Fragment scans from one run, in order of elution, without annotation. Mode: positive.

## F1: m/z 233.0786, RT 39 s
84.9588 / 357;
86.0954 / 156;
125.9846 / 240;
126.0534 / 86;
130.0515 / 116;
132.1021 / 130;
143.9949 / 148;
163.0047 / 92;
170.1126 / 92;
174.0794 / 101;
188.1230 / 199;
190.9645 / 90;
223.0446 / 88;
233.0769 / 999

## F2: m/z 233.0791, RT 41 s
84.9621 / 114;
86.0965 / 329;
86.9904 / 119;
88.1125 / 114;
114.0535 / 187;
120.0752 / 109;
143.9988 / 266;
144.9576 / 157;
146.9872 / 126;
163.0247 / 200;
188.1209 / 154;
190.9621 / 134;
201.0067 / 106;
233.0775 / 999

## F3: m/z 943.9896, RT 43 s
182.9672 / 57;
216.7954 / 64;
248.1504 / 49;
258.1329 / 85;
271.9200 / 67;
352.0155 / 72;
505.6877 / 77;
518.4915 / 59;
524.0753 / 49;
587.1146 / 74;
652.2811 / 62;
729.5243 / 51;
818.6581 / 51;
943.9949 / 999

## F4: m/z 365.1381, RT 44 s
115.9624 / 68;
126.0609 / 80;
126.9984 / 66;
138.0489 / 82;
182.0196 / 80;
207.0135 / 62;
239.0495 / 82;
243.0957 / 117;
254.9783 / 68;
259.0417 / 66;
279.0635 / 82;
291.0703 / 80;
318.1196 / 80;
365.1352 / 999

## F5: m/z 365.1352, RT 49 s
126.0564 / 140;
130.9983 / 75;
170.9915 / 71;
192.0897 / 65;
200.1266 / 115;
243.1049 / 79;
245.0767 / 69;
253.0018 / 99;
267.0653 / 69;
288.8591 / 73;
289.0628 / 113;
299.9822 / 87;
309.0489 / 93;
365.1386 / 999

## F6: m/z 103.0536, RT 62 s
77.0377 / 149;
84.9581 / 142;
88.0245 / 48;
90.0190 / 68;
103.0540 / 999

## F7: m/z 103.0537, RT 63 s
77.0384 / 150;
84.9604 / 56;
95.0454 / 46;
103.0534 / 999

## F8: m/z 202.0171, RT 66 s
82.9842 / 134;
84.9592 / 633;
109.0995 / 138;
113.9643 / 245;
115.9864 / 151;
118.9425 / 629;
134.0497 / 185;
136.9546 / 250;
141.0193 / 172;
141.9582 / 999;
142.9567 / 194;
158.1220 / 177;
159.9743 / 284;
192.0305 / 177

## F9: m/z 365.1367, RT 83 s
105.0731 / 85;
112.9955 / 88;
124.0855 / 78;
127.9903 / 71;
160.9869 / 73;
201.1623 / 66;
222.9370 / 76;
231.0323 / 95;
238.9075 / 92;
243.1080 / 111;
247.0881 / 73;
265.1196 / 80;
294.0593 / 69;
365.1375 / 999

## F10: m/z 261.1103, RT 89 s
86.0968 / 118;
135.9438 / 118;
157.9700 / 134;
176.9917 / 174;
196.1287 / 128;
197.1235 / 134;
201.1742 / 121;
214.1561 / 146;
216.1271 / 152;
217.0362 / 177;
225.1534 / 143;
226.0638 / 165;
242.1454 / 218;
261.1078 / 999

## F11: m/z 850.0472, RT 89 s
171.9700 / 84;
175.9920 / 92;
234.9654 / 144;
245.9323 / 123;
246.9164 / 104;
248.9199 / 150;
348.9752 / 84;
563.9759 / 92;
675.9944 / 98;
678.9736 / 98;
807.9351 / 101;
808.0024 / 999;
808.9969 / 98;
850.0448 / 90

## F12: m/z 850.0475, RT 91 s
192.9540 / 76;
212.9137 / 143;
215.9808 / 76;
234.1554 / 82;
245.9366 / 124;
247.9343 / 133;
319.9348 / 181;
523.9559 / 95;
543.9537 / 114;
607.4954 / 78;
675.9747 / 170;
808.0002 / 999;
809.0015 / 105;
850.0569 / 82

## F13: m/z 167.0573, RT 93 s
84.9589 / 999;
85.9623 / 88;
102.9686 / 81;
103.0523 / 110;
105.0321 / 88;
110.0335 / 173;
120.0795 / 373;
125.9880 / 153;
130.9650 / 164;
136.0228 / 112;
139.1242 / 117;
144.0306 / 56;
151.0352 / 83;
167.0554 / 393

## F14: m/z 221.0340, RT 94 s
84.9600 / 999;
105.0332 / 226;
118.9422 / 453;
119.9427 / 140;
131.0015 / 239;
136.9502 / 146;
149.9815 / 115;
159.9670 / 127;
176.0692 / 127;
177.9452 / 127;
198.0122 / 140;
203.0207 / 143;
211.0193 / 149;
221.0317 / 391

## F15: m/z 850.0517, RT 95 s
173.9898 / 67;
185.9490 / 64;
232.9289 / 56;
245.9396 / 132;
246.9195 / 52;
247.9339 / 63;
266.9231 / 54;
543.9625 / 52;
563.9742 / 66;
655.9671 / 85;
675.9885 / 104;
807.9991 / 999;
809.0118 / 123;
850.0420 / 62

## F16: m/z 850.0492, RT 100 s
175.9922 / 79;
212.9134 / 110;
221.0695 / 75;
227.9254 / 122;
245.9356 / 130;
319.9365 / 68;
339.9304 / 80;
431.9485 / 83;
543.9628 / 127;
655.9915 / 118;
675.9789 / 186;
808.0040 / 999;
809.0171 / 230;
850.0469 / 107

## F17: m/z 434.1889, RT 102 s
127.0845 / 132;
131.9987 / 90;
149.0105 / 67;
169.0975 / 193;
190.9985 / 55;
201.0655 / 95;
254.9810 / 55;
304.0974 / 57;
320.1098 / 57;
320.9916 / 61;
323.1519 / 113;
335.9650 / 58;
416.1732 / 80;
434.1930 / 999

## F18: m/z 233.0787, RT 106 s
84.9598 / 410;
102.9695 / 61;
105.0331 / 61;
125.9897 / 136;
143.9942 / 66;
145.0181 / 44;
162.0074 / 112;
162.9689 / 83;
181.0385 / 127;
186.1163 / 40;
204.9184 / 55;
211.0099 / 58;
217.1461 / 47;
233.0804 / 999

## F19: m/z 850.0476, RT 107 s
224.9965 / 88;
227.9275 / 127;
245.9359 / 191;
250.9099 / 72;
268.9374 / 72;
357.9497 / 73;
359.9422 / 97;
498.5103 / 72;
655.9760 / 108;
675.9738 / 103;
807.9992 / 999;
808.9969 / 201;
809.0593 / 97;
850.0561 / 150

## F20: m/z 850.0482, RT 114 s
227.9199 / 85;
228.9093 / 139;
233.0806 / 165;
245.9333 / 108;
319.9336 / 101;
339.9397 / 146;
348.9689 / 123;
433.9339 / 85;
451.9519 / 114;
595.2557 / 92;
675.9880 / 245;
808.0018 / 999;
808.9932 / 245;
850.0558 / 238

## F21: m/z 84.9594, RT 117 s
84.0819 / 337;
84.9600 / 999

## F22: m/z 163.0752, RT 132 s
84.9593 / 765;
85.0283 / 69;
102.9701 / 212;
105.0337 / 518;
114.9538 / 71;
116.9960 / 73;
118.9433 / 71;
125.9866 / 131;
130.0838 / 90;
132.0172 / 77;
136.9436 / 65;
145.0076 / 73;
148.1098 / 84;
163.0771 / 999

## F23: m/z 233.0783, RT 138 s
84.9596 / 457;
85.9625 / 70;
125.9833 / 121;
129.0478 / 70;
143.9977 / 107;
144.9636 / 91;
145.0208 / 70;
155.1133 / 72;
162.9712 / 117;
163.0284 / 75;
180.9800 / 123;
181.0410 / 150;
203.9926 / 93;
233.0801 / 999

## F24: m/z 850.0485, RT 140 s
155.9839 / 60;
227.9204 / 66;
245.9381 / 56;
299.9280 / 70;
354.0666 / 69;
391.8108 / 50;
424.0318 / 57;
523.9681 / 79;
563.9832 / 88;
605.9158 / 64;
655.9785 / 81;
675.9821 / 113;
807.9999 / 999;
850.0592 / 185

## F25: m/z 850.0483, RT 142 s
212.9148 / 79;
236.9589 / 63;
240.7957 / 50;
245.9384 / 124;
248.9173 / 63;
370.9874 / 51;
434.9331 / 53;
543.9606 / 93;
563.9774 / 109;
675.9952 / 54;
808.0031 / 999;
809.0140 / 107;
810.0239 / 63;
850.0538 / 100

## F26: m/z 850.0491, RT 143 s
155.9776 / 65;
210.9258 / 69;
233.0718 / 82;
243.9393 / 62;
245.9399 / 123;
246.9224 / 92;
247.9318 / 75;
249.9011 / 66;
271.1283 / 74;
646.8668 / 67;
675.9836 / 67;
808.0051 / 999;
809.0071 / 107;
850.0479 / 107

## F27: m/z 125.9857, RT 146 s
82.0651 / 109;
84.9600 / 999;
86.9552 / 99;
88.9927 / 91;
97.0653 / 66;
97.9923 / 89;
102.9707 / 274;
109.0273 / 56;
110.9784 / 58

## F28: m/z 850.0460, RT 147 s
200.9613 / 81;
212.9167 / 74;
245.9361 / 130;
248.9106 / 108;
282.0015 / 77;
329.0183 / 82;
339.9466 / 73;
543.9623 / 155;
563.9691 / 74;
611.5380 / 78;
675.9872 / 144;
808.0010 / 999;
809.0041 / 332;
850.0568 / 147

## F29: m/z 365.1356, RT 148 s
84.9567 / 55;
113.0901 / 62;
145.0517 / 58;
187.9774 / 58;
188.0730 / 112;
202.0826 / 55;
212.0442 / 87;
241.0368 / 70;
253.0670 / 66;
268.1753 / 53;
293.1714 / 63;
337.2098 / 53;
349.0118 / 58;
365.1383 / 999

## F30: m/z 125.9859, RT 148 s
82.0665 / 112;
84.9594 / 999;
85.9624 / 95;
86.0553 / 73;
97.9903 / 73;
102.9506 / 67;
102.9707 / 61;
110.9761 / 87;
124.0348 / 103

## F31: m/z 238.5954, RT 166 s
84.0820 / 98;
97.0256 / 93;
118.0282 / 72;
151.0421 / 78;
161.0625 / 82;
173.0757 / 999;
182.0647 / 101;
187.0746 / 97;
215.0238 / 404;
217.0447 / 120;
219.1052 / 72;
230.0940 / 539;
231.0564 / 406;
233.0629 / 113

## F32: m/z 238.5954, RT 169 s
86.0967 / 517;
94.0616 / 526;
105.0333 / 745;
131.0502 / 482;
144.0776 / 727;
145.0836 / 526;
163.0754 / 605;
172.0573 / 500;
173.0773 / 929;
203.1559 / 500;
215.0231 / 999;
221.1173 / 579;
221.1640 / 710;
222.1418 / 614

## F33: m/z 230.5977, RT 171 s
81.0450 / 479;
83.0853 / 420;
99.0441 / 848;
115.0508 / 445;
135.9449 / 453;
157.0841 / 470;
162.0720 / 470;
163.0284 / 436;
167.0717 / 630;
173.0752 / 999;
175.0719 / 546;
184.1713 / 898;
215.0234 / 428;
222.0905 / 974

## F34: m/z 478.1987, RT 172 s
229.0781 / 101;
231.0569 / 138;
231.0940 / 91;
245.1083 / 109;
257.1082 / 79;
285.1270 / 353;
288.1519 / 98;
301.0730 / 118;
314.1291 / 89;
332.1404 / 159;
416.1981 / 144;
460.1885 / 999;
461.1924 / 232;
478.1997 / 517

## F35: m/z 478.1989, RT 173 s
181.0488 / 218;
231.0561 / 188;
245.1078 / 105;
257.1086 / 149;
285.1276 / 360;
286.1298 / 94;
301.0762 / 125;
302.0739 / 82;
314.1319 / 113;
332.1401 / 138;
416.1966 / 96;
460.1898 / 999;
461.1928 / 160;
478.2003 / 429

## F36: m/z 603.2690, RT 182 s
151.0399 / 45;
153.0216 / 78;
165.0203 / 68;
171.0327 / 80;
189.0452 / 44;
209.0488 / 200;
227.0590 / 519;
228.0652 / 42;
245.0690 / 535;
246.0718 / 53;
263.0796 / 504;
293.1400 / 56;
415.1644 / 999;
416.1678 / 228

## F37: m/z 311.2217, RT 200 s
93.0697 / 599;
99.0810 / 608;
105.0689 / 710;
107.0863 / 870;
119.0829 / 653;
123.1171 / 555;
127.1118 / 613;
131.0861 / 870;
149.0590 / 773;
156.0103 / 639;
163.1128 / 608;
193.1605 / 879;
275.2013 / 817;
293.2130 / 999

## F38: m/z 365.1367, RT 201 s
81.0686 / 112;
110.0671 / 130;
133.0993 / 87;
135.0872 / 110;
173.0961 / 142;
181.0133 / 89;
198.1532 / 91;
247.0142 / 98;
266.1657 / 93;
267.1291 / 107;
353.7471 / 94;
363.2116 / 116;
363.2640 / 144;
365.1386 / 999

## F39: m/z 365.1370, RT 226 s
81.0663 / 36;
138.0555 / 39;
195.0868 / 41;
206.1251 / 61;
243.0943 / 43;
245.0731 / 38;
249.1568 / 36;
320.1776 / 41;
332.2234 / 43;
349.2094 / 46;
357.1618 / 35;
363.1795 / 38;
363.2139 / 97;
365.1353 / 999

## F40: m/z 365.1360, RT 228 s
81.0693 / 71;
95.0518 / 102;
121.1057 / 64;
129.0689 / 83;
156.0586 / 69;
167.0708 / 112;
168.0728 / 94;
255.0986 / 75;
327.1568 / 118;
345.1711 / 116;
346.2721 / 65;
363.1782 / 63;
363.2148 / 102;
365.1385 / 999

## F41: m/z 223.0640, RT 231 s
86.9737 / 283;
89.0221 / 354;
105.0308 / 346;
109.0968 / 299;
124.1181 / 322;
145.0529 / 653;
147.0689 / 338;
149.0105 / 307;
165.1158 / 322;
191.0011 / 637;
199.1004 / 322;
207.0327 / 999;
209.0074 / 653;
223.0661 / 795

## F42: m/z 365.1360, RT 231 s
81.0677 / 77;
83.0864 / 90;
109.0640 / 106;
133.0663 / 98;
135.0400 / 77;
206.9535 / 74;
227.0662 / 101;
250.1344 / 74;
346.2745 / 405;
347.2689 / 83;
356.7162 / 115;
363.1550 / 83;
363.2555 / 101;
365.1379 / 999

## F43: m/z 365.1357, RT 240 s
83.0471 / 60;
85.0273 / 50;
105.0339 / 53;
127.1112 / 55;
145.1006 / 86;
176.1065 / 64;
194.1212 / 70;
282.1521 / 56;
295.2075 / 57;
309.6647 / 54;
332.2119 / 52;
345.1757 / 54;
347.2847 / 52;
365.1380 / 999

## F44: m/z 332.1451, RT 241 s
105.0327 / 328;
107.0834 / 53;
109.0993 / 48;
111.0784 / 48;
125.0968 / 212;
137.0581 / 51;
149.0595 / 999;
150.0657 / 71;
171.1028 / 156;
189.1115 / 178;
231.0591 / 128;
277.1762 / 50;
288.1535 / 146;
332.1419 / 298

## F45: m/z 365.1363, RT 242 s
81.0529 / 99;
83.0841 / 152;
119.0830 / 103;
181.0529 / 89;
201.1637 / 140;
240.1048 / 111;
244.0555 / 87;
248.2017 / 86;
262.1741 / 82;
305.2137 / 104;
323.7426 / 84;
331.2086 / 84;
363.2088 / 104;
365.1378 / 999

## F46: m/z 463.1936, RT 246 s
124.0783 / 60;
135.1157 / 54;
153.0393 / 63;
160.0779 / 66;
167.0903 / 54;
227.0670 / 53;
227.1319 / 57;
230.1940 / 54;
262.1818 / 52;
276.1932 / 140;
347.1047 / 72;
443.2644 / 89;
461.2779 / 93;
463.1953 / 999

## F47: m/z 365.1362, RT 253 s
81.0708 / 84;
93.0696 / 142;
107.0877 / 90;
110.0695 / 71;
131.0835 / 109;
135.0202 / 275;
144.1027 / 132;
147.0751 / 71;
151.1052 / 74;
191.0835 / 151;
307.1742 / 127;
347.2326 / 79;
363.2626 / 87;
365.1382 / 999

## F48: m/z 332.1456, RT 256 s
98.9837 / 999;
105.0330 / 153;
116.9952 / 74;
149.0586 / 873;
150.0662 / 56;
151.1122 / 97;
174.9943 / 88;
176.9889 / 144;
191.0606 / 52;
205.0742 / 79;
245.1067 / 68;
288.1515 / 134;
330.2004 / 53;
332.1416 / 250

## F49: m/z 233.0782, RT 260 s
100.9955 / 148;
105.0531 / 152;
109.0923 / 117;
119.0490 / 138;
133.1044 / 186;
146.1030 / 124;
152.9388 / 138;
160.9972 / 152;
161.0709 / 148;
162.0433 / 138;
174.9927 / 148;
191.9420 / 110;
231.0742 / 124;
233.0758 / 999

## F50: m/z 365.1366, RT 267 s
81.0696 / 58;
86.0968 / 70;
105.0325 / 60;
113.0608 / 58;
127.0761 / 55;
134.1070 / 57;
152.9955 / 68;
163.0762 / 75;
175.1496 / 73;
180.9898 / 326;
194.1150 / 59;
244.1632 / 60;
301.1266 / 60;
365.1362 / 999

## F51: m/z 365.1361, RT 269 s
79.0543 / 63;
109.1015 / 55;
133.0787 / 53;
143.0880 / 58;
165.0983 / 55;
169.0910 / 51;
173.1110 / 63;
180.9860 / 137;
210.8860 / 51;
223.0890 / 83;
237.0500 / 81;
247.0859 / 80;
363.1562 / 49;
365.1353 / 999

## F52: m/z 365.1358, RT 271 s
95.0873 / 127;
118.0722 / 61;
119.0842 / 50;
136.0223 / 57;
141.0694 / 50;
145.1005 / 50;
211.0919 / 58;
268.1276 / 48;
312.1628 / 56;
318.2103 / 58;
319.2183 / 51;
323.1195 / 61;
335.1859 / 87;
365.1387 / 999

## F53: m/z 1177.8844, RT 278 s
161.1314 / 46;
175.1469 / 44;
189.1638 / 35;
195.1401 / 35;
275.2004 / 49;
357.2794 / 999;
358.2823 / 287;
359.2854 / 46;
375.2896 / 251;
376.2926 / 42;
393.3022 / 43;
749.5769 / 48;
785.5926 / 187;
786.6028 / 75

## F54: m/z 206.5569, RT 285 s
77.0374 / 63;
93.0022 / 88;
99.9800 / 93;
105.0337 / 999;
106.0311 / 97;
116.9987 / 109;
147.9793 / 99;
150.9841 / 74;
160.9921 / 204;
161.0591 / 63;
161.9939 / 111;
179.0004 / 330;
180.0165 / 67;
197.0121 / 248

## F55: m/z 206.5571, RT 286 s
77.0381 / 135;
95.0480 / 90;
105.0330 / 999;
106.0371 / 106;
117.0000 / 38;
149.0947 / 26;
155.1563 / 28;
160.9884 / 116;
179.0021 / 145;
180.0025 / 53;
194.9718 / 32;
195.0529 / 26;
196.1225 / 30;
197.0126 / 237

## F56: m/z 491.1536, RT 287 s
105.0331 / 139;
149.0590 / 137;
160.9908 / 51;
179.0014 / 47;
197.0126 / 36;
215.0216 / 31;
334.0966 / 999;
335.1002 / 103;
336.0925 / 24;
475.1067 / 39

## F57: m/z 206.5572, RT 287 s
77.0386 / 162;
81.0391 / 25;
82.0567 / 34;
105.0332 / 999;
106.0349 / 112;
108.9769 / 45;
123.1174 / 24;
147.9826 / 110;
160.9889 / 61;
176.9990 / 44;
178.9989 / 71;
195.0467 / 28;
197.0135 / 165;
198.0168 / 52

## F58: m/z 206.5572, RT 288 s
81.0337 / 63;
83.0832 / 26;
105.0326 / 999;
106.0387 / 74;
116.9733 / 36;
160.9930 / 32;
161.9969 / 36;
168.9905 / 38;
179.0027 / 87;
180.0052 / 26;
195.0468 / 38;
196.1235 / 27;
197.0095 / 121;
200.9846 / 62

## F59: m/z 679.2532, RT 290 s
105.0328 / 43;
109.1002 / 73;
134.1440 / 42;
149.0593 / 67;
167.0852 / 45;
215.0201 / 49;
231.0919 / 40;
337.1065 / 504;
339.1072 / 41;
365.1375 / 999;
365.2319 / 40;
366.1391 / 220;
367.1380 / 53;
619.2281 / 107

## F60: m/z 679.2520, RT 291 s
125.0962 / 45;
149.0574 / 47;
296.1723 / 47;
337.1033 / 483;
338.1053 / 150;
339.1122 / 47;
363.2124 / 36;
365.1387 / 999;
365.1913 / 41;
365.2310 / 53;
366.1417 / 244;
619.2258 / 96;
635.1990 / 45;
676.4344 / 37

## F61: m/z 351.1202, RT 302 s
105.0369 / 32;
138.0566 / 41;
139.0070 / 36;
149.0604 / 33;
152.0689 / 42;
185.1246 / 41;
223.0909 / 39;
235.1232 / 39;
332.2157 / 38;
334.3920 / 33;
349.2173 / 56;
349.2527 / 38;
349.3130 / 34;
351.1196 / 999

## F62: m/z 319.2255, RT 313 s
82.0017 / 84;
94.0775 / 98;
104.1084 / 91;
135.0403 / 71;
145.0777 / 78;
158.1118 / 73;
213.9552 / 75;
240.1004 / 118;
261.1789 / 76;
269.1405 / 84;
273.0101 / 73;
281.1934 / 86;
317.2051 / 131;
319.2257 / 999

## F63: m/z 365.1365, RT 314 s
77.0057 / 37;
86.0954 / 67;
99.0449 / 39;
117.0902 / 40;
126.0572 / 38;
149.1216 / 39;
152.0718 / 44;
166.0808 / 36;
177.1267 / 58;
193.0972 / 37;
243.1056 / 95;
363.1958 / 56;
363.2559 / 159;
365.1369 / 999

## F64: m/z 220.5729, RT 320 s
84.9638 / 182;
84.9970 / 125;
91.0509 / 110;
95.0489 / 130;
105.0333 / 999;
106.0345 / 98;
125.0354 / 107;
137.1375 / 98;
146.9802 / 104;
160.9964 / 362;
178.9621 / 98;
181.0135 / 153;
207.9685 / 156;
215.0202 / 376

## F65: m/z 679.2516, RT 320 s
335.1919 / 41;
335.2133 / 30;
337.1056 / 999;
338.1089 / 184;
353.2049 / 25;
365.1364 / 616;
366.1389 / 159;
408.3132 / 54;
677.3482 / 40

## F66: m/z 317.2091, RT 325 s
77.0369 / 9;
98.9619 / 9;
99.0810 / 17;
105.0329 / 121;
141.0127 / 8;
149.0594 / 365;
150.0652 / 37;
177.0600 / 10;
179.1469 / 8;
221.0828 / 9;
262.9253 / 9;
266.2329 / 9;
317.2101 / 999

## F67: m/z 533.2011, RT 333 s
89.0599 / 77;
105.0330 / 469;
106.0362 / 52;
160.9899 / 78;
163.0756 / 428;
164.0789 / 44;
179.0011 / 148;
197.0118 / 100;
301.1110 / 198;
362.1278 / 999;
363.1295 / 68;
399.1122 / 56;
503.1406 / 117;
521.1484 / 92

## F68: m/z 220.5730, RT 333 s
81.0336 / 62;
81.0700 / 43;
105.0333 / 999;
133.1044 / 67;
150.9809 / 42;
160.9958 / 39;
163.0740 / 242;
178.9995 / 137;
187.1180 / 41;
197.0118 / 220;
203.1801 / 74;
215.0261 / 308;
218.0717 / 62;
219.0191 / 50

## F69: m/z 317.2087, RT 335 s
85.1018 / 23;
96.0525 / 25;
99.0107 / 25;
105.0326 / 256;
119.0856 / 32;
133.0337 / 23;
149.0595 / 735;
150.0654 / 96;
175.1501 / 38;
205.1245 / 26;
217.1627 / 28;
235.2413 / 25;
245.2212 / 31;
317.2104 / 999

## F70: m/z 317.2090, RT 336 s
81.0321 / 33;
81.0706 / 35;
83.0863 / 44;
91.0565 / 59;
105.0333 / 516;
105.0712 / 44;
106.0360 / 39;
123.1178 / 35;
149.0602 / 999;
150.0611 / 36;
151.0308 / 34;
165.1248 / 32;
179.0032 / 33;
317.2118 / 575

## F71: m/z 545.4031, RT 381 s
79.0534 / 12;
81.0709 / 12;
89.0569 / 11;
91.0614 / 14;
93.0678 / 12;
99.0442 / 12;
125.0949 / 24;
142.0775 / 12;
159.0120 / 12;
227.1261 / 27;
488.3699 / 13;
509.3873 / 28;
541.1644 / 15;
545.4045 / 999

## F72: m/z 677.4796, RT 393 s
111.1170 / 20;
123.0416 / 22;
130.9994 / 21;
195.1006 / 32;
229.1130 / 19;
336.2420 / 20;
337.1063 / 164;
365.1363 / 238;
366.1408 / 42;
674.4245 / 42;
675.3958 / 51;
675.4464 / 28;
675.4713 / 30;
677.4793 / 999

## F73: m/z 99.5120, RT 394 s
75.0353 / 138;
79.9965 / 157;
82.0648 / 181;
83.9979 / 157;
88.0058 / 150;
94.9420 / 150;
97.0085 / 999

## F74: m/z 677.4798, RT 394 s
131.0727 / 27;
151.1474 / 25;
175.1144 / 35;
189.1113 / 29;
295.2167 / 26;
317.1733 / 30;
333.1565 / 25;
337.1070 / 119;
365.1367 / 237;
366.1443 / 45;
591.0032 / 25;
674.4151 / 28;
674.4680 / 30;
677.4824 / 999

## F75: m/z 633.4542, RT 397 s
95.0844 / 44;
129.0696 / 43;
144.8880 / 42;
194.1241 / 47;
204.0600 / 51;
210.0389 / 44;
213.0835 / 45;
239.1499 / 48;
293.1873 / 41;
337.1205 / 51;
613.4687 / 43;
631.4082 / 52;
631.4494 / 104;
633.4545 / 999

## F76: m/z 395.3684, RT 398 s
89.0600 / 132;
97.1017 / 215;
105.0701 / 148;
107.0858 / 162;
117.0712 / 107;
119.0819 / 124;
145.0989 / 139;
155.0087 / 110;
159.1154 / 167;
173.1347 / 110;
247.2480 / 103;
255.2187 / 167;
283.2388 / 228;
395.3690 / 999

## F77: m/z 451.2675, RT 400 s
113.1305 / 34;
121.1021 / 52;
131.0009 / 40;
133.0839 / 52;
163.0798 / 35;
195.1218 / 28;
305.2504 / 24;
311.1864 / 28;
323.2551 / 27;
395.1983 / 19;
427.1176 / 19;
449.2730 / 26;
449.3262 / 144;
451.2670 / 999

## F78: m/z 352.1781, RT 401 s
128.9837 / 310;
142.9973 / 433;
153.0206 / 295;
167.0360 / 280;
169.0133 / 324;
174.9902 / 719;
181.0543 / 300;
185.0041 / 410;
189.0051 / 669;
191.0015 / 300;
203.0227 / 622;
311.1505 / 999;
327.1670 / 277;
329.1640 / 466

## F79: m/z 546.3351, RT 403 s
165.0709 / 130;
263.0473 / 697;
264.0501 / 106;
293.1806 / 64;
319.1078 / 519;
320.1189 / 159;
375.1713 / 404;
376.1793 / 154;
393.1808 / 58;
431.2344 / 999;
432.2306 / 165;
487.2906 / 497;
488.2996 / 139;
509.2777 / 88

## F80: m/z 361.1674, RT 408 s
140.9859 / 546;
142.9966 / 565;
157.0158 / 999;
163.0744 / 429;
163.9896 / 448;
166.9967 / 473;
169.0164 / 434;
203.0244 / 507;
211.0258 / 595;
223.0255 / 575;
229.0376 / 697;
253.0591 / 429;
277.0664 / 414;
361.1726 / 570

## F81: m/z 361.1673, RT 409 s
131.0002 / 598;
140.9872 / 435;
153.9907 / 539;
168.9790 / 355;
185.0072 / 685;
189.0048 / 999;
204.9783 / 414;
223.0259 / 577;
229.0357 / 364;
231.0452 / 418;
263.0529 / 560;
265.0704 / 376;
277.0750 / 360;
361.1679 / 481

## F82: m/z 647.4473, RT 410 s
187.0075 / 126;
195.0987 / 164;
221.1138 / 999;
222.1182 / 440;
251.1259 / 446;
263.1270 / 347;
333.2070 / 177;
334.2115 / 294;
335.2200 / 252;
337.1065 / 933;
343.2022 / 204;
365.1458 / 135;
645.4390 / 589;
647.4471 / 173

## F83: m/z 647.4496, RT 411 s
195.1022 / 263;
221.1157 / 999;
222.1168 / 164;
247.1283 / 99;
251.1256 / 895;
263.1269 / 639;
264.1278 / 147;
333.2050 / 484;
334.2137 / 246;
335.2164 / 219;
337.1023 / 233;
644.4136 / 98;
645.4412 / 289;
647.4562 / 525

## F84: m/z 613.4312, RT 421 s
81.0698 / 64;
91.0568 / 42;
177.1236 / 40;
181.0864 / 44;
253.1145 / 40;
263.0215 / 36;
263.0455 / 43;
339.1173 / 42;
369.2078 / 36;
369.4432 / 36;
609.0908 / 50;
610.3580 / 48;
610.4078 / 49;
613.4290 / 999

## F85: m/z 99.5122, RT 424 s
88.0038 / 139;
97.0098 / 999;
97.9511 / 99;
98.0077 / 95

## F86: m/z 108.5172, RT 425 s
85.0105 / 604;
86.8673 / 296;
87.0061 / 444;
88.0050 / 567;
91.0473 / 444;
94.0156 / 999;
96.0083 / 703;
100.0141 / 962;
105.0139 / 629;
106.0179 / 506

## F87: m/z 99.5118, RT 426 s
79.9949 / 123;
88.0042 / 450;
89.0020 / 473;
97.0093 / 999;
98.0063 / 244

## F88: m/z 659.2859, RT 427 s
87.0447 / 66;
147.1169 / 96;
240.0093 / 74;
274.0819 / 66;
306.9265 / 73;
337.0970 / 155;
339.2888 / 68;
407.2138 / 69;
471.2376 / 68;
622.4669 / 68;
656.3353 / 73;
657.3864 / 176;
657.4587 / 959;
659.2864 / 999

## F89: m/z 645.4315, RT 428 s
125.0276 / 134;
190.1144 / 131;
193.0870 / 175;
221.1164 / 836;
249.1200 / 158;
263.1247 / 999;
333.2049 / 511;
335.2183 / 502;
337.1114 / 190;
363.2229 / 134;
568.3298 / 131;
611.0871 / 131;
643.4948 / 169;
645.4237 / 169

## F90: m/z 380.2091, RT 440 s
130.9991 / 486;
140.9869 / 492;
142.9997 / 554;
154.9958 / 279;
166.9984 / 342;
170.9979 / 352;
174.9914 / 425;
185.0088 / 580;
189.0053 / 891;
191.0024 / 299;
199.0070 / 293;
337.1717 / 499;
339.1847 / 999;
357.1946 / 777

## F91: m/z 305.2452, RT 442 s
81.0687 / 98;
105.0345 / 65;
137.1303 / 79;
142.9800 / 69;
144.0083 / 62;
149.0091 / 94;
169.0945 / 62;
175.1118 / 75;
231.0844 / 114;
231.8792 / 85;
290.2653 / 75;
303.2292 / 64;
303.3073 / 58;
305.2469 / 999

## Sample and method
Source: Homo sapiens
Acquired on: maXis
Recent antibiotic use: <6 months
Extract: ethanol extraction
Material: stool
Title: CMI - UVA Fecal Metabolomics 10.11.2018
Tags: CMI, GNPS, Fecal, Metabolomics
